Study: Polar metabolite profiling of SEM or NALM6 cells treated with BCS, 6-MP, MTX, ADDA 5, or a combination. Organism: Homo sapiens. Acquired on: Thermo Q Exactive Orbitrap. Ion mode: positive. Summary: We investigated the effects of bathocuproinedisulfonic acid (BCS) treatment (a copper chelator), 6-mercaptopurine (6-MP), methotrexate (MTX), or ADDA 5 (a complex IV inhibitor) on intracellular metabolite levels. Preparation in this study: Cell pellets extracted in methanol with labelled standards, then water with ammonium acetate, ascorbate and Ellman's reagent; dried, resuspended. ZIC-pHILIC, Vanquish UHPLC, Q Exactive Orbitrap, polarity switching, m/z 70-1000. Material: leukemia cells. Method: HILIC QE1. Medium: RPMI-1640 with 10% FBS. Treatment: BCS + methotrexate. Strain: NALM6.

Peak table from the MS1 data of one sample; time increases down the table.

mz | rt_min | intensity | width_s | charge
201.087 | 6.34 | 9.2e5 | 29 | -
87.092 | 6.34 | 5.5e5 | 8 | -
115.039 | 6.34 | 5.2e5 | 14 | -
285.058 | 6.34 | 4.8e5 | 21 | -
130.067 | 6.34 | 3.9e5 | 13 | -
198.076 | 6.34 | 3.9e5 | 56 | -
159.157 | 6.34 | 3.4e5 | 83 | -
103.086 | 6.34 | 3.3e5 | 13 | -
85.076 | 6.34 | 2.8e5 | 29 | -
119.081 | 6.34 | 2.0e5 | 43 | -
227.055 | 6.34 | 2.0e5 | 21 | -
202.118 | 6.34 | 1.9e5 | 63 | -
285.071 | 6.34 | 1.9e5 | 30 | -
212.055 | 6.34 | 1.7e5 | 92 | -
318.118 | 6.34 | 1.7e5 | 24 | -
209.044 | 6.34 | 1.5e5 | 18 | -
124.103 | 6.34 | 1.4e5 | 19 | -
279.071 | 6.34 | 1.4e5 | 19 | -
146.980 | 6.34 | 1.3e5 | 51 | -
146.117 | 6.34 | 1.3e5 | 32 | -
339.082 | 6.34 | 1.3e5 | 18 | -
87.055 | 6.34 | 1.2e5 | 66 | -
190.097 | 6.34 | 1.1e5 | 8 | -
339.029 | 6.34 | 8.3e4 | 16 | -
163.098 | 6.37 | 9.3e5 | 6 | -
139.074 | 6.37 | 8.7e5 | 6 | -
123.044 | 6.37 | 6.6e5 | 16 | -
155.092 | 6.37 | 4.4e5 | 96 | -
147.044 | 6.37 | 3.9e5 | 18 | -
112.087 | 6.37 | 3.2e5 | 22 | -
122.071 | 6.37 | 2.9e5 | 42 | -
197.044 | 6.37 | 2.8e5 | 19 | -
127.076 | 6.37 | 2.8e5 | 19 | -
393.038 | 6.37 | 2.4e5 | 24 | -
118.065 | 6.37 | 2.1e5 | 29 | -
397.069 | 6.37 | 2.1e5 | 39 | -
810.599 | 6.37 | 2.0e5 | 63 | -
165.113 | 6.37 | 1.5e5 | 10 | -
390.102 | 6.37 | 1.4e5 | 27 | -
139.086 | 6.37 | 1.3e5 | 16 | -
152.070 | 6.37 | 1.3e5 | 26 | -
231.061 | 6.37 | 1.2e5 | 10 | -
431.076 | 6.37 | 1.1e5 | 24 | -
259.092 | 6.40 | 8.3e5 | 30 | -
90.091 | 6.40 | 2.1e5 | 19 | -
319.113 | 6.40 | 1.8e5 | 40 | -
143.034 | 6.40 | 1.4e5 | 13 | -
251.185 | 6.40 | 1.4e5 | 64 | -
232.129 | 6.40 | 1.2e5 | 14 | -
251.095 | 6.42 | 4.1e5 | 56 | -
150.076 | 6.42 | 3.9e5 | 22 | -
163.115 | 6.42 | 2.6e5 | 16 | -
208.103 | 6.42 | 1.8e5 | 16 | -
148.097 | 6.42 | 1.7e5 | 18 | -
327.103 | 6.42 | 1.2e5 | 10 | -
703.573 | 6.42 | 1.2e5 | 29 | -
164.082 | 6.42 | 1.0e5 | 13 | -
208.045 | 6.45 | 3.5e5 | 48 | -
221.113 | 6.45 | 2.3e5 | 48 | -
294.116 | 6.45 | 1.6e5 | 72 | -
246.097 | 6.45 | 1.5e5 | 56 | -
239.148 | 6.45 | 1.2e5 | 60 | -
173.092 | 6.48 | 6.0e5 | 19 | -
153.066 | 6.48 | 5.4e5 | 26 | -
292.113 | 6.48 | 4.5e5 | 8 | -
321.092 | 6.48 | 4.4e5 | 48 | -
215.102 | 6.48 | 4.3e5 | 14 | -
333.129 | 6.48 | 2.6e5 | 34 | -
291.118 | 6.48 | 2.6e5 | 42 | -
396.199 | 6.48 | 2.3e5 | 66 | -
196.108 | 6.48 | 2.0e5 | 31 | -
169.097 | 6.48 | 1.7e5 | 43 | -
334.076 | 6.48 | 1.7e5 | 29 | -
223.071 | 6.48 | 1.5e5 | 22 | -
356.108 | 6.48 | 1.3e5 | 64 | -
412.389 | 6.48 | 1.2e5 | 61 | -
438.060 | 6.48 | 1.2e5 | 6 | -
234.148 | 6.48 | 1.1e5 | 10 | -
147.055 | 6.48 | 1.1e5 | 24 | -
157.170 | 6.48 | 1.0e5 | 11 | -
239.139 | 6.48 | 1.0e5 | 24 | -
440.943 | 6.48 | 8.3e4 | 18 | -
502.243 | 6.48 | 8.3e4 | 14 | -
184.060 | 6.50 | 5.9e5 | 40 | -
788.615 | 6.50 | 4.2e5 | 51 | 1
525.146 | 6.50 | 3.8e5 | 14 | -
455.072 | 6.50 | 2.5e5 | 22 | -
195.122 | 6.50 | 2.4e5 | 79 | -
385.128 | 6.50 | 2.0e5 | 8 | -
746.604 | 6.50 | 1.8e5 | 29 | -
762.593 | 6.50 | 1.7e5 | 77 | -
304.113 | 6.50 | 1.7e5 | 68 | -
251.988 | 6.50 | 1.6e5 | 18 | -
288.071 | 6.50 | 1.6e5 | 21 | -
304.102 | 6.50 | 1.6e5 | 42 | -
112.076 | 6.50 | 1.3e5 | 18 | -
299.087 | 6.50 | 1.3e5 | 27 | -
136.112 | 6.50 | 1.3e5 | 69 | -
522.251 | 6.50 | 1.2e5 | 74 | -
286.055 | 6.50 | 1.2e5 | 21 | -
